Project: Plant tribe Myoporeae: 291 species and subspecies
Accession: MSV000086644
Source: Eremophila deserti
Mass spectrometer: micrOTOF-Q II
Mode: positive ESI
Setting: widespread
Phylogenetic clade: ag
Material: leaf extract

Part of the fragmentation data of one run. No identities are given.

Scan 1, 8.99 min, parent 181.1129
**intense (above 50% of base peak)** 79.055 81.070 93.070
**moderate (15-50%)** 77.039 83.050 91.055 95.084 97.064 107.085 125.058

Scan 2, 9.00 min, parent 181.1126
**intense (above 50% of base peak)** 79.053 93.070
**moderate (15-50%)** 77.039 81.069 83.049 91.054 97.064 107.086 125.060
**faint (below 15%)** 95.086

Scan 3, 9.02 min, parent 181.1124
**intense (above 50% of base peak)** 79.054 81.069 93.070
**moderate (15-50%)** 77.037 83.048 91.054 95.086 97.066 107.086 125.060

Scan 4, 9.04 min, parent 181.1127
**intense (above 50% of base peak)** 79.054 81.069 93.071
**moderate (15-50%)** 77.038 83.050 91.054 97.065 107.087
**faint (below 15%)** 111.079 125.062

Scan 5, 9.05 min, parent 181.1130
**intense (above 50% of base peak)** 79.054 81.069 93.070
**moderate (15-50%)** 77.038 83.049 91.056 95.087 97.065 107.086
**faint (below 15%)** 135.117

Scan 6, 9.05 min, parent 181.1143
**intense (above 50% of base peak)** 79.054
**moderate (15-50%)** 77.038 81.069 83.048 91.053 93.070 97.064 107.086 125.059
**faint (below 15%)** 107.048

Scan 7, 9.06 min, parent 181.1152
**intense (above 50% of base peak)** 79.055 81.070 93.070
**moderate (15-50%)** 77.040 83.048 91.055 95.085 97.065 107.086 135.118

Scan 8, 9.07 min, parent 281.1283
**intense (above 50% of base peak)** 83.049
**moderate (15-50%)** 105.070 133.063 161.060
**faint (below 15%)** 70.039 93.071 106.076 145.074 163.072 179.071

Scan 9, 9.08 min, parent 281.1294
**intense (above 50% of base peak)** 83.049
**moderate (15-50%)** 105.070 133.064 161.061
**faint (below 15%)** 93.069 135.078 163.072 179.069 189.128 217.118

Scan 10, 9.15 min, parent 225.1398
**intense (above 50% of base peak)** 83.049
**moderate (15-50%)** 79.055 107.086
**faint (below 15%)** 69.073 81.070 84.051 93.071 95.097 107.047 123.074

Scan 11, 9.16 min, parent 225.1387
**intense (above 50% of base peak)** 83.049
**moderate (15-50%)** 79.055 81.070
**faint (below 15%)** 93.070 95.084 107.086 125.065 125.098 135.114 139.072

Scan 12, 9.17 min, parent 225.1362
**intense (above 50% of base peak)** 83.049
**moderate (15-50%)** 81.071 95.085 107.085 125.062
**faint (below 15%)** 79.056 93.071 97.063 117.066 135.117

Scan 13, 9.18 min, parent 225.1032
**intense (above 50% of base peak)** 83.049
**moderate (15-50%)** 79.055 81.070 93.070 95.087
**faint (below 15%)** 97.065 107.089 125.063 135.116 164.111

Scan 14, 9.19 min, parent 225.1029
**intense (above 50% of base peak)** 83.049
**moderate (15-50%)** 81.070 93.069
**faint (below 15%)** 79.054 95.084 97.060 105.073 107.088 125.060 135.116

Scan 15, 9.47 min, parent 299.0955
**intense (above 50% of base peak)** 83.048
**faint (below 15%)** 84.053 87.003 117.070 133.065 135.079 151.074 179.070 258.059 286.048

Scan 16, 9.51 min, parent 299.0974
**intense (above 50% of base peak)** 83.049
**faint (below 15%)** 95.013 105.074 107.090 133.058 135.081 161.063 197.035 199.061 286.044

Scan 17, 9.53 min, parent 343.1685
**intense (above 50% of base peak)** 83.049
**moderate (15-50%)** 121.066 167.070 181.090 209.083
**faint (below 15%)** 84.054 93.071 139.074 147.116 149.058

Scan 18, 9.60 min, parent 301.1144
**intense (above 50% of base peak)** 83.049
**moderate (15-50%)** 121.065
**faint (below 15%)** 81.069 84.051 93.031 93.067 107.089 135.080 163.066 164.111

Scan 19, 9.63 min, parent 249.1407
**intense (above 50% of base peak)** 95.012
**moderate (15-50%)** 83.048 147.080
**faint (below 15%)** 79.054 81.068 91.053 93.067 119.082 121.104 129.069

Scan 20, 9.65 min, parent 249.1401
**intense (above 50% of base peak)** 95.014
**moderate (15-50%)** 83.050 147.080
**faint (below 15%)** 81.070 91.053 96.017 119.084 121.100 129.070 175.073

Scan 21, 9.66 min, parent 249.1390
**intense (above 50% of base peak)** 95.013 147.080
**moderate (15-50%)** 83.049
**faint (below 15%)** 81.070 105.070 107.084 117.070 119.087 129.070 175.076

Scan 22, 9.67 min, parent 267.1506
**intense (above 50% of base peak)** 147.080
**moderate (15-50%)** 95.012
**faint (below 15%)** 79.052 81.071 83.048 91.052 119.084 129.068 148.082 193.084

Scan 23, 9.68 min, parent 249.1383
**intense (above 50% of base peak)** 95.013
**moderate (15-50%)** 83.049 147.080
**faint (below 15%)** 79.051 81.037 81.070 97.063 119.087 121.100 129.071

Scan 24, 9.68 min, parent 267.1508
**intense (above 50% of base peak)** 147.081
**moderate (15-50%)** 95.012
**faint (below 15%)** 83.050 91.052 105.066 119.087 125.061 129.072 148.076 193.083

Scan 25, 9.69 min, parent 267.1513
**intense (above 50% of base peak)** 147.080
**moderate (15-50%)** 95.012 119.086 129.071
**faint (below 15%)** 79.053 81.070 83.048 91.056 125.063 193.087

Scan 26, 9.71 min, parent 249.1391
**intense (above 50% of base peak)** 95.013
**moderate (15-50%)** 83.048 119.085 147.080
**faint (below 15%)** 81.067 91.055 93.071 105.072 129.068 148.084

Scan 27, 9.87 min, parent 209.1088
**intense (above 50% of base peak)** 81.070 83.049 145.102
**moderate (15-50%)** 79.053 93.072 97.063 107.086 153.053 173.091
**faint (below 15%)** 105.072

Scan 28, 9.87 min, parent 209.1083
**intense (above 50% of base peak)** 81.070 83.050 145.102
**moderate (15-50%)** 79.055 93.071 97.065 105.071 107.084 153.053 173.095

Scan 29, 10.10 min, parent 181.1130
**intense (above 50% of base peak)** 125.059
**moderate (15-50%)** 79.054 81.068 93.071 107.084
**faint (below 15%)** 68.995 91.053 97.100 105.070 126.062

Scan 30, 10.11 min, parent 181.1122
**intense (above 50% of base peak)** 125.059
**moderate (15-50%)** 93.070
**faint (below 15%)** 77.041 79.055 81.070 91.057 105.071 107.086 121.101 126.065

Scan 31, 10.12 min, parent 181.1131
**intense (above 50% of base peak)** 125.060
**faint (below 15%)** 68.998 77.040 79.054 91.055 93.070 105.070 107.085 119.086 126.061

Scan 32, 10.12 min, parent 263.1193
**intense (above 50% of base peak)** 83.049
**moderate (15-50%)** 95.011
**faint (below 15%)** 119.086 131.088 135.082 158.101 163.079 171.117 173.129 217.120

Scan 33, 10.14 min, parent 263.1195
**intense (above 50% of base peak)** 83.049
**moderate (15-50%)** 119.085 135.083 147.078 163.076 171.117 173.134 189.129 199.111 217.124

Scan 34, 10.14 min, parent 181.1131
**intense (above 50% of base peak)** 125.060
**moderate (15-50%)** 93.069
**faint (below 15%)** 68.996 77.038 79.054 91.053 107.086 121.098 126.065 135.115

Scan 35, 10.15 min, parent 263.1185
**intense (above 50% of base peak)** 83.049
**moderate (15-50%)** 159.083 163.076 171.119 189.125 217.123
**faint (below 15%)** 105.070 131.087 135.080 173.132

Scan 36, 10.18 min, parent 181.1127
**intense (above 50% of base peak)** 125.059
**moderate (15-50%)** 93.069 107.085
**faint (below 15%)** 77.038 79.054 91.054 105.070 119.085 121.102 135.118

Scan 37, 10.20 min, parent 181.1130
**intense (above 50% of base peak)** 125.060
**moderate (15-50%)** 77.038 79.054 91.055 93.069 105.069 107.087 121.099 135.116
**faint (below 15%)** 95.086

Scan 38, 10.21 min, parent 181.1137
**intense (above 50% of base peak)** 107.086 125.059
**moderate (15-50%)** 79.054 91.054 93.070 95.085 105.069 121.102 135.114
**faint (below 15%)** 83.049

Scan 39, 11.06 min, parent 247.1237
**intense (above 50% of base peak)** 83.049
**moderate (15-50%)** 95.013
**faint (below 15%)** 84.052 91.054 107.086 117.070 119.085 135.080 145.063 163.074

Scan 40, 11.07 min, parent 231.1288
**intense (above 50% of base peak)** 83.048
**moderate (15-50%)** 95.013
**faint (below 15%)** 84.050 119.085 143.085 145.066 161.095 171.083 173.097 175.073

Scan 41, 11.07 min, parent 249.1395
**intense (above 50% of base peak)** 83.049 95.013
**moderate (15-50%)** 135.080
**faint (below 15%)** 84.055 91.054 117.070 119.085 145.066 147.080 163.076

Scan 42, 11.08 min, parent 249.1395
**intense (above 50% of base peak)** 83.048 95.012
**moderate (15-50%)** 117.070 119.086 135.080 163.076
**faint (below 15%)** 79.055 91.055 107.085 147.083

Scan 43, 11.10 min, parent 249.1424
**intense (above 50% of base peak)** 83.049 95.013
**moderate (15-50%)** 119.085 135.080 147.079 163.074
**faint (below 15%)** 79.052 81.070 91.053 117.070

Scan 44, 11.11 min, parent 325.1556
**intense (above 50% of base peak)** 83.048
**moderate (15-50%)** 149.063
**faint (below 15%)** 84.053 93.069 105.069 121.064 135.078 163.074 165.057 191.069

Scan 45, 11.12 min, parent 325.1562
**intense (above 50% of base peak)** 83.049
**moderate (15-50%)** 121.063 149.060
**faint (below 15%)** 84.052 93.070 125.060 135.081 163.075 165.054 191.070

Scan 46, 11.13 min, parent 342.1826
**intense (above 50% of base peak)** 83.049
**moderate (15-50%)** 149.059
**faint (below 15%)** 84.052 121.065 163.075 165.053 191.069 209.080 247.129 265.143

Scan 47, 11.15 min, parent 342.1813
**intense (above 50% of base peak)** 83.049
**moderate (15-50%)** 149.060 191.071
**faint (below 15%)** 84.052 93.070 121.065 163.079 165.053 247.134 265.143

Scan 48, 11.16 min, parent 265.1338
**intense (above 50% of base peak)** 83.049
**moderate (15-50%)** 93.070 121.066 149.061
**faint (below 15%)** 69.031 77.037 91.054 105.069 135.078 165.056

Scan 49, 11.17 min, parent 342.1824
**intense (above 50% of base peak)** 83.049
**moderate (15-50%)** 149.060 191.071
**faint (below 15%)** 84.051 121.065 163.076 165.054 209.081 247.134 265.142

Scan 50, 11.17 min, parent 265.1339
**intense (above 50% of base peak)** 83.049
**moderate (15-50%)** 93.070 121.063
**faint (below 15%)** 77.039 84.054 91.056 107.082 135.080 149.060 163.069

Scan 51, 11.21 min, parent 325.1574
**intense (above 50% of base peak)** 83.049
**moderate (15-50%)** 121.065 149.059
**faint (below 15%)** 84.052 93.070 125.060 135.079 163.075 165.054 191.070

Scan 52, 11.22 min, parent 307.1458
**intense (above 50% of base peak)** 83.049
**moderate (15-50%)** 121.066 149.062
**faint (below 15%)** 93.068 107.085 119.080 135.087 159.082 163.081 191.074

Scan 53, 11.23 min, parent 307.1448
**intense (above 50% of base peak)** 83.048
**moderate (15-50%)** 121.068 149.059
**faint (below 15%)** 69.030 84.051 91.051 93.069 135.086 153.092 163.087

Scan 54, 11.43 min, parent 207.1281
**intense (above 50% of base peak)** 79.053 91.055 107.085 151.076
**moderate (15-50%)** 77.037
**faint (below 15%)** 81.070 92.060 105.072 108.088 123.079

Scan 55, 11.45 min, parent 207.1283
**intense (above 50% of base peak)** 79.054 91.054 107.085 151.075
**moderate (15-50%)** 105.069
**faint (below 15%)** 81.069 95.085 119.086 123.080 152.079

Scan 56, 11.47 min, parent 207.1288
**intense (above 50% of base peak)** 79.054 91.054 107.086 151.076
**moderate (15-50%)** 105.069
**faint (below 15%)** 77.039 83.050 95.085 123.080 152.078

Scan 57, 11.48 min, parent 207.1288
**intense (above 50% of base peak)** 79.053 91.054 107.085 151.075
**moderate (15-50%)** 105.070
**faint (below 15%)** 83.049 95.085 119.081 123.080 152.077

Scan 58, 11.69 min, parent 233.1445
**intense (above 50% of base peak)** 111.080 123.080
**moderate (15-50%)** 93.071 95.086
**faint (below 15%)** 67.054 83.047 95.052 119.088 135.091 145.101

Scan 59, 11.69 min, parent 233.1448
**intense (above 50% of base peak)** 111.080 123.080
**moderate (15-50%)** 95.085
**faint (below 15%)** 83.049 93.069 105.071 119.083 124.083 131.084 135.077

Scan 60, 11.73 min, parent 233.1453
**intense (above 50% of base peak)** 111.081 123.080
**faint (below 15%)** 83.050 91.055 93.069 95.086 105.070 112.084 119.086 124.084

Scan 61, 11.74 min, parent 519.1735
**intense (above 50% of base peak)** 209.081 251.091
**moderate (15-50%)** 181.086 191.068
**faint (below 15%)** 181.048 197.083 208.071 210.083 249.107 252.097

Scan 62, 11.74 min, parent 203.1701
**intense (above 50% of base peak)** 105.069 119.086 133.100
**moderate (15-50%)** 81.069 91.054 95.085 107.091 109.101 134.104 147.118

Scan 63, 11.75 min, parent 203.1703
**intense (above 50% of base peak)** 105.069 119.084 133.101
**moderate (15-50%)** 81.071 91.054 93.068 95.087 107.087 109.102 147.118

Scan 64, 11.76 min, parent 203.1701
**intense (above 50% of base peak)** 105.070 119.085 133.099
**moderate (15-50%)** 67.056 81.071 91.054 95.087 106.076 109.101 147.117

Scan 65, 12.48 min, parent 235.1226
**intense (above 50% of base peak)** 83.049 189.127
**moderate (15-50%)** 105.069 119.087 133.099 147.083 161.133
**faint (below 15%)** 91.053 148.081 190.127

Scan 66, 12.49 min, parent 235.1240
**intense (above 50% of base peak)** 83.048 189.126
**moderate (15-50%)** 119.085 147.078
**faint (below 15%)** 81.067 91.053 105.071 143.083 161.100 190.132

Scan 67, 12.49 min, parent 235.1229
**intense (above 50% of base peak)** 83.049 189.127
**moderate (15-50%)** 105.070 119.085 147.080
**faint (below 15%)** 91.054 93.068 133.101 161.129 190.131

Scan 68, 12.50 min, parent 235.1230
**intense (above 50% of base peak)** 83.049 189.127
**moderate (15-50%)** 105.071 119.084 147.082
**faint (below 15%)** 81.068 84.050 109.065 133.102 190.129

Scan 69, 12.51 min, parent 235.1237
**intense (above 50% of base peak)** 83.049 189.126
**moderate (15-50%)** 105.069 119.087 147.081
**faint (below 15%)** 81.069 133.100 161.127 190.128 217.124

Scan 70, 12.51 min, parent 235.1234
**intense (above 50% of base peak)** 83.048 189.126
**moderate (15-50%)** 105.070 119.085 147.080
**faint (below 15%)** 91.054 93.072 131.085 190.130 217.125

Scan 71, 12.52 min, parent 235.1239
**intense (above 50% of base peak)** 83.049 189.127
**moderate (15-50%)** 119.084 147.080
**faint (below 15%)** 81.069 93.074 105.068 133.098 176.119 190.131

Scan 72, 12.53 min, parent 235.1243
**intense (above 50% of base peak)** 83.049 189.127
**moderate (15-50%)** 119.084 147.081 190.132
**faint (below 15%)** 105.067 133.100 161.097 161.128 176.116

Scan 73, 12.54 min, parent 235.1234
**intense (above 50% of base peak)** 83.049 189.127
**moderate (15-50%)** 105.071 119.084 147.081
**faint (below 15%)** 91.054 107.086 133.102 161.097 190.130

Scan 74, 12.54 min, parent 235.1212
**intense (above 50% of base peak)** 83.049 189.127
**moderate (15-50%)** 105.069 119.085 147.081 190.130
**faint (below 15%)** 81.069 84.053 93.070 133.099

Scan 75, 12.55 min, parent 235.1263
**intense (above 50% of base peak)** 83.049 189.127
**moderate (15-50%)** 105.070 119.087 147.082
**faint (below 15%)** 93.069 129.070 133.100 161.132 190.128

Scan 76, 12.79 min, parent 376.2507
**intense (above 50% of base peak)** 293.178 302.190
**moderate (15-50%)** 51.979 292.200

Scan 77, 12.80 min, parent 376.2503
**intense (above 50% of base peak)** 292.207 293.184 302.183
**moderate (15-50%)** 210.128 275.201 294.187 303.190 358.268

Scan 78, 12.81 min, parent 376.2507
**intense (above 50% of base peak)** 292.203 293.189 302.189
**moderate (15-50%)** 209.132 218.146 275.171 303.195
**faint (below 15%)** 126.085 294.247 358.247

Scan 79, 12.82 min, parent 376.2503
**intense (above 50% of base peak)** 209.130 292.203 293.187 302.186
**moderate (15-50%)** 294.184 303.192
**faint (below 15%)** 218.130 275.178 294.222 358.245

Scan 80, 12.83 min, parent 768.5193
**intense (above 50% of base peak)** 376.262 393.285
**moderate (15-50%)** 377.259 394.278
**faint (below 15%)** 378.262 483.384

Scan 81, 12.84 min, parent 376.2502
**intense (above 50% of base peak)** 292.201 293.189 302.185
**moderate (15-50%)** 209.126 303.193 358.251
**faint (below 15%)** 210.129 218.134 275.168 294.188

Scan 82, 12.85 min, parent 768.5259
**intense (above 50% of base peak)** 376.258 393.284
**moderate (15-50%)** 377.260 394.283
**faint (below 15%)** 378.283 395.283

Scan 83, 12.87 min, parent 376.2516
**intense (above 50% of base peak)** 292.201 293.186 302.185
**moderate (15-50%)** 209.127 275.175 303.193 358.247
**faint (below 15%)** 126.054 218.128 294.194

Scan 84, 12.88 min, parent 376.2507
**intense (above 50% of base peak)** 292.199 293.189 302.185
**moderate (15-50%)** 209.130 275.178 303.191 358.249
**faint (below 15%)** 126.052 218.127 294.192

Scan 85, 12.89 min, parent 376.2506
**intense (above 50% of base peak)** 292.198 293.187 302.186
**moderate (15-50%)** 209.128 275.175 294.192 303.189
**faint (below 15%)** 125.071 219.116 358.250

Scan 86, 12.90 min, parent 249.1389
**intense (above 50% of base peak)** 95.013
**moderate (15-50%)** 83.049 147.081
**faint (below 15%)** 79.056 93.069 96.015 105.070 119.085 129.069 203.108

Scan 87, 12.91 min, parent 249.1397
**intense (above 50% of base peak)** 95.013
**moderate (15-50%)** 83.049 147.080
**faint (below 15%)** 79.054 91.054 96.015 105.070 119.086 121.101 129.070

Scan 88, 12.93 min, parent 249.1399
**intense (above 50% of base peak)** 95.013
**moderate (15-50%)** 83.049 147.080
**faint (below 15%)** 79.054 81.069 93.070 96.017 119.085 121.101 129.069

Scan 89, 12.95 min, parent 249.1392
**intense (above 50% of base peak)** 95.013
**moderate (15-50%)** 83.049 147.081
**faint (below 15%)** 79.054 81.070 93.070 96.016 119.086 121.101 129.070

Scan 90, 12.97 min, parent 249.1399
**intense (above 50% of base peak)** 95.013
**moderate (15-50%)** 83.049 147.080
**faint (below 15%)** 79.054 81.069 93.070 96.016 119.085 121.101 129.070

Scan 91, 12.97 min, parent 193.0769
**intense (above 50% of base peak)** 91.055 95.012 119.086 129.069 147.080
**moderate (15-50%)** 79.053 81.033 81.069 93.072 132.058

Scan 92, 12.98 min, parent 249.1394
**intense (above 50% of base peak)** 95.013
**moderate (15-50%)** 83.049 147.080
**faint (below 15%)** 79.054 81.069 91.054 96.016 119.085 121.101 129.069

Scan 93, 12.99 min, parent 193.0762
**intense (above 50% of base peak)** 91.055 95.013 119.085 129.072 147.081
**moderate (15-50%)** 77.039 79.053 81.032 81.070 107.047

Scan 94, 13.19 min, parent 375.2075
**intense (above 50% of base peak)** 83.049 95.051 201.125
**moderate (15-50%)** 67.052 119.085 175.150 292.196 293.191 302.193 315.199

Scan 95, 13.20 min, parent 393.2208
**intense (above 50% of base peak)** 376.259
**moderate (15-50%)** 191.145 201.128 219.164 377.257 377.296
**faint (below 15%)** 95.054 133.102 219.135 297.173

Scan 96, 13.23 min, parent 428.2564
**intense (above 50% of base peak)** 95.049 201.126 219.137 297.176
**moderate (15-50%)** 95.083 113.096 191.140 237.149 315.192 375.212

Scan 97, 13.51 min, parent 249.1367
**intense (above 50% of base peak)** 95.013
**moderate (15-50%)** 83.048 147.080
**faint (below 15%)** 79.054 91.052 93.068 96.016 119.084 121.101 129.067

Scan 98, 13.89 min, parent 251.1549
**intense (above 50% of base peak)** 95.013
**moderate (15-50%)** 83.048
**faint (below 15%)** 81.072 84.053 96.015 119.086 121.103 129.069 131.083 147.081

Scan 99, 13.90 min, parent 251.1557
**intense (above 50% of base peak)** 95.013
**moderate (15-50%)** 83.050
**faint (below 15%)** 81.068 93.071 96.017 107.052 119.086 121.100 122.105 147.083

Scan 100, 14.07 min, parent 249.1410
**intense (above 50% of base peak)** 95.013
**moderate (15-50%)** 83.050 147.079
**faint (below 15%)** 81.067 96.017 105.069 119.084 121.101 148.091 151.076

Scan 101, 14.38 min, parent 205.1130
**intense (above 50% of base peak)** 83.048
**moderate (15-50%)** 79.054 91.054 93.072 105.071 107.085 117.070 121.066 133.101 161.095

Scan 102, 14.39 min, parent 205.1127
**intense (above 50% of base peak)** 83.048 91.053 105.070 107.085
**moderate (15-50%)** 79.053 93.069 117.068 121.098 129.068 161.098

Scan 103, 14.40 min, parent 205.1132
**intense (above 50% of base peak)** 83.049 91.054 105.070 107.085
**moderate (15-50%)** 79.053 93.070 117.067 129.070 131.086 161.095

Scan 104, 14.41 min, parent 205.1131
**intense (above 50% of base peak)** 83.049 91.054 107.085
**moderate (15-50%)** 79.054 93.070 105.070 117.069 119.084 135.078 161.096

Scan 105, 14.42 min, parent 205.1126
**intense (above 50% of base peak)** 83.048 91.055 105.070 107.085
**moderate (15-50%)** 79.054 93.069 117.071 119.085 133.101 161.096

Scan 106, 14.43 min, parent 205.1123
**intense (above 50% of base peak)** 83.048 91.055 107.086
**moderate (15-50%)** 79.054 93.071 105.069 117.068 131.086 133.100 161.096

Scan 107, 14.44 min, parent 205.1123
**intense (above 50% of base peak)** 83.049 91.054 105.069 107.086
**moderate (15-50%)** 79.053 93.070 117.071 119.085 131.084 161.096

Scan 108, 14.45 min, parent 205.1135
**intense (above 50% of base peak)** 83.049 91.055 107.086
**moderate (15-50%)** 79.053 93.070 105.070 129.072 133.101 135.082 161.096

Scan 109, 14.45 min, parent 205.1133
**intense (above 50% of base peak)** 83.049 91.054 107.086
**moderate (15-50%)** 79.053 93.069 105.070 117.070 119.085 135.082 161.095

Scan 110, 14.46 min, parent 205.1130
**intense (above 50% of base peak)** 83.049 91.055
**moderate (15-50%)** 79.054 93.070 105.069 107.085 117.068 119.085 131.083 161.096

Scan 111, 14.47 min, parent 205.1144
**intense (above 50% of base peak)** 79.053 83.049 91.054 107.085
**moderate (15-50%)** 93.070 105.071 117.069 119.084 129.067 161.096

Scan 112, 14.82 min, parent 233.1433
**intense (above 50% of base peak)** 111.081 123.079
**moderate (15-50%)** 83.049
**faint (below 15%)** 81.032 91.054 93.072 95.086 105.068 119.090 173.093

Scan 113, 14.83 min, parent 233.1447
**intense (above 50% of base peak)** 111.080 123.080
**moderate (15-50%)** 83.049 93.068 95.084
**faint (below 15%)** 81.068 95.046 107.083 119.084 124.083

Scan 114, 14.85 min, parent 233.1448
**intense (above 50% of base peak)** 111.081 123.080
**moderate (15-50%)** 83.048
**faint (below 15%)** 67.053 81.034 81.069 93.071 95.083 119.084 124.084

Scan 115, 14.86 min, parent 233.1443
**intense (above 50% of base peak)** 111.081 123.080
**faint (below 15%)** 79.054 83.049 91.052 93.069 95.048 95.087 119.086 124.084

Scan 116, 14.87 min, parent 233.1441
**intense (above 50% of base peak)** 111.081 123.080
**faint (below 15%)** 67.055 81.032 83.050 93.071 95.049 95.084 112.084 119.083

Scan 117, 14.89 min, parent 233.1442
**intense (above 50% of base peak)** 111.080 123.079
**faint (below 15%)** 81.033 83.048 91.055 93.070 95.086 107.084 112.083 124.085

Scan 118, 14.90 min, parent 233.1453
**intense (above 50% of base peak)** 111.081 123.080
**moderate (15-50%)** 83.048
**faint (below 15%)** 67.053 81.034 93.070 95.085 105.068 119.084 124.085
